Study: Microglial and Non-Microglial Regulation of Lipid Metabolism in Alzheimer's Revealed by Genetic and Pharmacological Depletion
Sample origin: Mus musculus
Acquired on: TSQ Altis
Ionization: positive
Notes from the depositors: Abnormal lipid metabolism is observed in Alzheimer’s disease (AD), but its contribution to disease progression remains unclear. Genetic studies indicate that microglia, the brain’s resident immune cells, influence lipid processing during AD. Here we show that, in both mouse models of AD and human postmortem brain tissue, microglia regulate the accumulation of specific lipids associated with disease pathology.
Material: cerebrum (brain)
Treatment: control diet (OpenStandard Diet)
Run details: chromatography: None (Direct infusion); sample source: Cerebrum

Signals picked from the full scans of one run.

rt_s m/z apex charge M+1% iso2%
55 556.7 1.1e5 - - -
59 610.0 1.0e5 - - -
302 858.1 3.9e4 - - -
303 618.1 7.6e4 - - -
304 950.7 2.6e4 - - -
305 645.9 9.6e4 - - -
305 870.7 8.9e4 - - -
305 773.1 8.7e4 - - -
305 999.4 5.5e4 - - -
305 871.6 9.4e4 - - -
305 626.8 8.8e4 - - -
305 756.1 7.8e4 1 68 -
305 627.7 6.9e4 - - -
305 695.3 5.3e4 - - -
305 869.1 3.8e4 - - -
305 891.2 3.0e4 - - -
305 691.8 2.3e4 - - -
305 995.9 2.3e4 - - -
306 699.4 1.1e5 - - -
306 700.5 1.1e5 - - -
306 604.0 6.1e4 - - -
306 978.7 5.4e4 - - -
306 701.0 5.1e4 - - -
306 749.2 4.8e4 - - -
306 637.7 3.7e4 - - -
306 980.6 2.7e4 - - -
307 791.8 1.0e5 - - -
307 763.7 5.4e4 - - -
307 862.2 5.3e4 - - -
308 786.4 1.1e5 - - -
308 941.8 1.1e5 - - -
308 639.2 7.8e4 - - -
308 782.2 7.7e4 - - -
308 638.2 6.2e4 - - -
308 738.1 5.9e4 - - -
308 943.6 5.9e4 - - -
308 837.8 4.6e4 - - -
308 798.1 3.9e4 - - -
308 865.2 3.1e4 - - -
308 665.2 2.8e4 - - -
308 935.6 2.7e4 - - -
309 720.4 1.0e5 - - -
309 719.6 8.6e4 - - -
309 784.0 5.2e4 - - -
309 906.9 2.4e4 - - -
309 930.0 1.9e4 - - -
309 820.0 8.9e4 - - -
309 865.6 8.6e4 - - -
309 916.4 4.7e4 - - -
309 714.9 4.1e4 - - -
309 689.3 4.1e4 - - -
309 727.0 4.1e4 - - -
309 894.9 3.7e4 - - -
309 980.9 3.6e4 - - -
309 986.9 3.4e4 - - -
309 642.3 2.9e4 - - -
310 866.6 8.0e4 1 81 -
310 956.4 3.6e4 - - -
310 918.0 3.2e4 - - -
310 610.2 2.9e4 - - -
310 990.6 2.3e4 - - -
310 964.2 1.8e4 - - -
311 822.0 9.4e4 - - -
311 701.4 8.6e4 - - -
311 824.3 7.1e4 - - -
311 938.7 7.1e4 - - -
311 610.7 4.6e4 - - -
311 704.3 4.2e4 - - -
311 936.0 3.6e4 - - -
311 708.2 3.1e4 - - -
311 995.4 3.0e4 - - -
311 964.7 2.7e4 - - -
312 787.7 1.0e5 - - -
312 652.8 7.5e4 - - -
312 649.4 7.5e4 - - -
312 786.9 7.2e4 - - -
312 944.6 6.9e4 1 94 -
312 829.3 6.5e4 - - -
312 654.0 5.8e4 - - -
312 948.2 4.5e4 - - -
312 877.6 3.9e4 - - -
312 896.8 3.8e4 - - -
312 600.9 3.7e4 - - -
312 907.2 3.0e4 - - -
312 889.1 2.8e4 - - -
312 950.3 2.7e4 - - -
312 946.9 2.5e4 - - -
312 985.6 2.4e4 - - -
312 879.4 2.4e4 - - -
312 966.7 2.3e4 - - -
312 991.0 1.7e4 - - -
313 714.5 1.0e5 - - -
313 859.5 9.7e4 - - -
313 857.7 8.0e4 1 75 -
313 969.6 7.0e4 1 58 -
313 967.7 6.9e4 - - -
313 612.4 6.7e4 - - -
313 914.9 4.9e4 - - -
313 857.2 4.9e4 - - -
313 713.1 4.3e4 - - -
313 953.4 2.4e4 - - -
313 997.1 2.1e4 - - -
313 626.0 1.9e4 - - -
313 697.3 9.2e4 - - -
313 855.4 8.9e4 - - -
313 754.1 8.7e4 - - -
313 698.5 8.7e4 - - -
313 699.4 8.6e4 - - -
313 908.6 6.2e4 1 79 -
313 974.7 5.5e4 - - -
313 901.9 5.3e4 - - -
313 907.6 5.3e4 - - -
313 905.8 5.2e4 - - -
313 749.0 5.1e4 - - -
313 697.8 5.0e4 - - -
313 901.0 3.5e4 - - -
313 912.1 3.2e4 1 91 -
313 931.9 2.3e4 - - -
314 807.9 8.3e4 - - -
314 939.9 7.3e4 - - -
314 750.5 6.8e4 - - -
314 652.4 6.5e4 - - -
314 936.8 5.5e4 - - -
314 684.3 5.1e4 - - -
314 679.0 4.0e4 - - -
314 896.4 3.3e4 - - -
314 996.7 3.3e4 - - -
314 702.1 2.9e4 - - -
314 890.0 2.8e4 - - -
314 983.2 2.6e4 - - -
315 830.1 9.1e4 - - -
315 934.5 7.0e4 1 70 -
315 684.5 5.6e4 - - -
315 687.1 5.2e4 - - -
315 685.3 5.2e4 - - -
315 688.2 5.0e4 - - -
315 883.9 3.2e4 - - -
315 915.8 2.9e4 - - -
315 990.2 1.5e4 - - -
316 677.2 8.6e4 - - -
316 675.7 7.4e4 - - -
316 647.5 6.7e4 - - -
316 612.8 3.8e4 - - -
316 958.5 3.4e4 - - -
316 712.2 3.3e4 - - -
316 612.0 3.3e4 - - -
316 950.7 3.0e4 - - -
316 993.3 2.9e4 - - -
316 949.7 2.9e4 - - -
316 924.9 2.7e4 - - -
316 934.2 2.6e4 - - -
316 960.3 2.5e4 1 93 -
316 988.0 1.9e4 - - -
317 615.5 9.5e4 - - -
317 621.5 8.9e4 1 55 -
317 904.6 7.0e4 1 79 -
317 678.4 6.2e4 - - -
317 902.8 5.7e4 1 40 -
317 785.8 4.8e4 - - -
317 901.5 4.7e4 - - -
317 854.2 4.3e4 - - -
317 979.4 3.8e4 1 86 -
317 873.5 3.6e4 - - -
317 895.8 2.9e4 - - -
317 957.5 2.2e4 - - -
317 609.3 1.1e5 - - -
317 617.4 1.0e5 - - -
317 685.5 1.0e5 1 59 -
317 752.3 8.4e4 - - -
317 616.5 8.2e4 - - -
317 607.6 8.0e4 - - -
317 610.0 7.4e4 - - -
317 608.6 5.4e4 - - -
317 888.4 5.0e4 - - -
317 993.9 4.8e4 1 80 -
317 750.3 4.3e4 - - -
317 989.8 3.7e4 - - -
317 729.9 3.4e4 - - -
317 996.2 3.2e4 - - -
317 929.7 2.9e4 - - -
317 899.1 2.8e4 - - -
318 712.5 1.0e5 - - -
318 713.4 1.0e5 - - -
318 758.7 4.9e4 - - -
318 725.2 4.8e4 - - -
318 880.9 4.3e4 - - -
318 852.2 3.9e4 1 76 -
318 951.7 3.5e4 - - -
319 695.5 1.1e5 - - -
319 837.6 8.0e4 - - -
319 939.6 6.4e4 1 56 -
319 690.6 5.7e4 - - -
319 944.3 5.5e4 - - -
319 634.1 3.4e4 - - -
319 641.9 2.8e4 - - -
319 991.2 2.6e4 - - -
320 655.4 1.0e5 1 46 -
320 652.4 1.0e5 - - -
320 762.3 8.8e4 - - -
320 927.8 8.1e4 - - -
320 929.2 7.6e4 - - -
320 930.1 7.2e4 - - -
320 763.0 7.1e4 - - -
320 658.8 6.9e4 - - -
320 658.2 4.5e4 - - -
320 844.6 4.4e4 - - -
320 758.0 3.8e4 - - -
320 624.8 3.7e4 - - -
320 634.6 3.5e4 - - -
320 933.7 3.2e4 - - -
320 912.2 2.4e4 - - -
320 947.2 2.3e4 - - -
321 867.9 9.1e4 - - -
321 869.5 9.0e4 1 62 -
321 933.4 5.8e4 - - -
321 858.5 5.7e4 - - -
321 628.2 5.5e4 - - -
321 721.3 5.3e4 - - -
321 668.0 4.1e4 - - -
321 866.2 3.2e4 - - -
321 965.3 3.1e4 - - -
321 998.7 3.0e4 - - -
321 726.0 2.9e4 - - -
321 728.1 8.8e4 1 63 -
321 730.5 7.5e4 - - -
321 910.7 7.1e4 - - -
321 727.6 6.4e4 - - -
321 733.2 5.8e4 - - -
321 726.5 5.4e4 - - -
321 602.9 5.3e4 - - -
321 650.2 4.8e4 - - -
321 984.1 3.6e4 - - -
321 622.9 3.5e4 - - -
321 892.2 2.8e4 - - -
322 809.7 1.1e5 1 18 -
322 640.9 7.2e4 - - -
322 773.2 5.2e4 - - -
322 925.5 4.0e4 - - -
322 926.3 3.8e4 - - -
322 924.7 3.5e4 - - -
322 879.1 2.7e4 - - -
323 829.8 1.1e5 - - -
323 704.7 7.2e4 - - -
323 836.0 6.5e4 - - -
323 660.0 5.1e4 - - -
323 999.5 4.7e4 - - -
323 670.3 4.6e4 - - -
323 699.8 4.3e4 - - -
323 884.8 4.2e4 - - -
323 667.6 4.1e4 - - -
323 963.1 3.6e4 - - -
323 654.8 3.5e4 - - -
323 928.7 3.3e4 - - -
323 684.0 3.2e4 - - -
323 970.1 2.5e4 - - -
323 974.1 2.1e4 - - -
324 749.1 1.1e5 - - -
324 665.7 7.3e4 - - -
324 662.9 7.1e4 - - -
324 663.8 6.5e4 - - -
324 743.2 5.9e4 - - -
324 856.3 5.1e4 - - -
324 784.9 4.9e4 - - -
324 858.1 4.3e4 - - -
324 846.2 3.9e4 - - -
324 689.4 3.8e4 - - -
324 643.9 3.6e4 - - -
324 727.0 3.1e4 - - -
324 977.0 3.1e4 - - -
324 970.9 2.9e4 - - -
324 975.0 2.8e4 - - -
324 977.5 2.7e4 - - -
324 884.1 2.5e4 - - -
324 881.2 2.3e4 - - -
324 899.0 1.8e4 - - -
325 831.5 7.3e4 - - -
325 898.6 5.6e4 - - -
325 657.6 5.2e4 - - -
325 800.0 4.8e4 - - -
325 667.1 4.2e4 - - -
325 639.2 4.0e4 - - -
325 960.7 3.4e4 - - -
325 787.8 9.1e4 - - -
325 875.7 6.9e4 - - -
325 961.1 6.8e4 1 82 -
325 810.1 4.7e4 - - -
326 863.6 7.4e4 1 73 -
326 867.5 6.8e4 - - -
326 942.9 6.2e4 - - -
326 865.9 4.9e4 - - -
326 946.8 4.1e4 - - -
326 638.6 4.0e4 - - -
326 668.4 3.8e4 - - -
326 868.9 3.8e4 - - -
326 704.0 3.5e4 - - -
326 772.0 3.5e4 - - -
326 878.0 3.5e4 - - -
326 622.1 3.4e4 - - -
326 952.7 3.1e4 - - -
326 964.5 3.1e4 - - -
326 851.7 3.1e4 - - -
326 678.1 2.7e4 - - -
326 983.6 2.7e4 - - -
326 945.0 2.4e4 - - -
327 673.3 1.1e5 - - -
327 716.5 9.1e4 - - -
327 780.2 8.8e4 - - -
327 672.5 7.2e4 - - -
327 862.6 6.9e4 - - -
327 670.6 6.9e4 - - -
327 674.7 6.8e4 - - -
327 693.9 5.1e4 - - -
327 627.5 4.7e4 - - -
327 992.8 4.5e4 - - -
327 998.4 4.1e4 - - -
327 858.8 3.9e4 - - -
327 676.7 3.9e4 - - -
327 919.5 3.9e4 - - -
327 903.1 3.4e4 - - -
327 912.7 3.1e4 - - -
327 636.0 2.9e4 - - -
327 887.8 2.9e4 - - -
328 732.6 9.0e4 - - -
328 920.7 7.3e4 1 71 -
328 832.3 7.1e4 - - -
328 733.5 7.0e4 - - -
328 731.2 6.5e4 - - -
328 923.6 5.6e4 - - -
328 662.2 5.5e4 - - -
328 807.2 5.0e4 - - -
328 878.6 3.6e4 - - -
328 717.2 3.1e4 - - -
328 984.4 2.9e4 - - -
328 989.9 2.8e4 - - -
328 955.2 1.8e4 - - -
329 619.1 9.8e4 - - -
329 759.2 9.7e4 - - -
329 620.4 9.6e4 - - -
329 760.1 8.8e4 - - -
329 705.5 8.5e4 - - -
329 761.0 8.4e4 - - -
329 623.5 6.8e4 - - -
329 947.6 6.3e4 - - -
329 618.4 5.9e4 - - -
329 876.4 5.8e4 - - -
329 880.6 5.4e4 - - -
329 706.2 4.6e4 - - -
329 989.3 3.2e4 - - -
329 924.1 3.2e4 - - -
329 982.4 3.2e4 - - -
329 987.5 3.2e4 - - -
329 960.1 2.6e4 - - -
329 784.8 6.3e4 - - -
329 940.5 4.7e4 - - -
329 687.2 4.5e4 - - -
329 665.4 4.5e4 - - -
329 995.5 4.0e4 - - -
329 750.1 3.9e4 - - -
329 837.3 3.8e4 - - -
329 898.2 3.7e4 - - -
329 686.4 3.1e4 - - -
329 648.8 3.0e4 - - -
329 604.8 2.1e4 - - -
330 736.5 1.0e5 - - -
330 899.5 8.3e4 - - -
330 896.7 7.7e4 - - -
330 895.1 6.7e4 - - -
330 662.5 6.4e4 - - -
330 743.9 5.3e4 - - -
330 971.6 4.5e4 - - -
330 751.7 4.2e4 - - -
330 620.8 3.8e4 - - -
330 991.6 3.6e4 - - -
330 971.2 3.4e4 - - -
330 664.8 3.1e4 - - -
330 905.8 2.2e4 - - -
330 932.1 1.8e4 - - -
331 627.2 9.7e4 - - -
331 778.3 9.4e4 - - -
331 776.0 7.9e4 1 64 -
331 871.6 7.7e4 - - -
331 773.6 7.0e4 - - -
331 872.7 6.9e4 - - -
331 957.4 6.8e4 1 77 -
331 959.6 6.8e4 - - -
331 626.4 6.6e4 - - -
331 615.0 5.6e4 - - -
331 869.7 5.4e4 - - -
331 961.0 5.3e4 1 75 -
331 676.1 4.5e4 - - -
331 732.0 4.4e4 - - -
331 701.2 4.1e4 - - -
331 632.8 3.7e4 - - -
331 649.6 3.1e4 - - -
331 963.6 3.0e4 - - -
331 627.9 2.9e4 - - -
331 892.0 2.4e4 - - -
331 926.5 1.7e4 - - -
332 730.5 7.9e4 - - -
332 729.7 6.9e4 - - -
